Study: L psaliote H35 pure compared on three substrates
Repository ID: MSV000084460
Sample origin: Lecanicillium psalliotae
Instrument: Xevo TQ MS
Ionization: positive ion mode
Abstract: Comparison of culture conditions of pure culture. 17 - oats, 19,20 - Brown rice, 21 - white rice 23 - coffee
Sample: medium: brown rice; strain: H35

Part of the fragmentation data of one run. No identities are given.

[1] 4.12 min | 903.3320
{154.0863, 682}|{180.0670, 426}|{262.1062, 303}|{288.1215, 999}|{360.2674, 348}|{564.1913, 415}|{620.2147, 339}|{630.1948, 480}|{683.1852, 347}|{903.3375, 409}

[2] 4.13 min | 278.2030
{201.0471, 999}|{260.2378, 333}

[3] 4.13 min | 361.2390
{266.2474, 354}|{278.2475, 507}|{279.2514, 204}|{296.2570, 999}|{297.2610, 291}|{314.2692, 447}|{315.2712, 207}|{324.2522, 257}|{342.2629, 865}|{343.2683, 330}

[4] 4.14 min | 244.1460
{159.0920, 86}|{161.1089, 44}|{174.1153, 366}|{175.1198, 64}|{187.1228, 61}|{229.1698, 999}|{230.1725, 202}

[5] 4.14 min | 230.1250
{160.0987, 198}|{172.0994, 999}|{173.1060, 322}

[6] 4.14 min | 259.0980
{147.0921, 37}|{173.1063, 35}|{199.1227, 73}|{213.1387, 350}|{214.1408, 77}|{241.1335, 999}|{242.1371, 186}

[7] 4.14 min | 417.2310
{257.1954, 265}|{302.1974, 353}|{303.2062, 774}|{307.0915, 331}|{318.0832, 319}|{357.2409, 999}|{358.1806, 340}|{376.1095, 449}|{385.0878, 350}|{400.2264, 306}

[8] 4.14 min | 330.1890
{160.0986, 87}|{200.1309, 63}|{231.1851, 401}|{232.1882, 68}|{259.1430, 228}|{271.2164, 999}|{272.2201, 184}

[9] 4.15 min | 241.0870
{171.0893, 67}|{172.1002, 61}|{174.1139, 148}|{187.1219, 73}|{197.1070, 55}|{199.1218, 55}|{213.1384, 529}|{214.1418, 93}|{229.1700, 999}|{241.0841, 70}

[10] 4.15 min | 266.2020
{193.1191, 511}|{196.0429, 583}|{199.1122, 461}|{211.0835, 600}|{229.1700, 999}|{237.1201, 414}|{241.1426, 405}|{248.0882, 940}|{248.2335, 551}|{251.0780, 571}

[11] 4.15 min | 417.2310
{239.0547, 180}|{307.0884, 395}|{307.1039, 285}|{357.2383, 219}|{374.2456, 168}|{378.0798, 141}|{383.1937, 162}|{392.1140, 149}|{401.2459, 144}|{417.2323, 999}

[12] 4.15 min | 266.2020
{179.0728, 365}|{223.1121, 519}|{227.0746, 359}|{229.1738, 391}|{239.0742, 392}|{250.1083, 999}|{251.0729, 498}|{251.1833, 449}|{252.0775, 465}|{266.1989, 357}
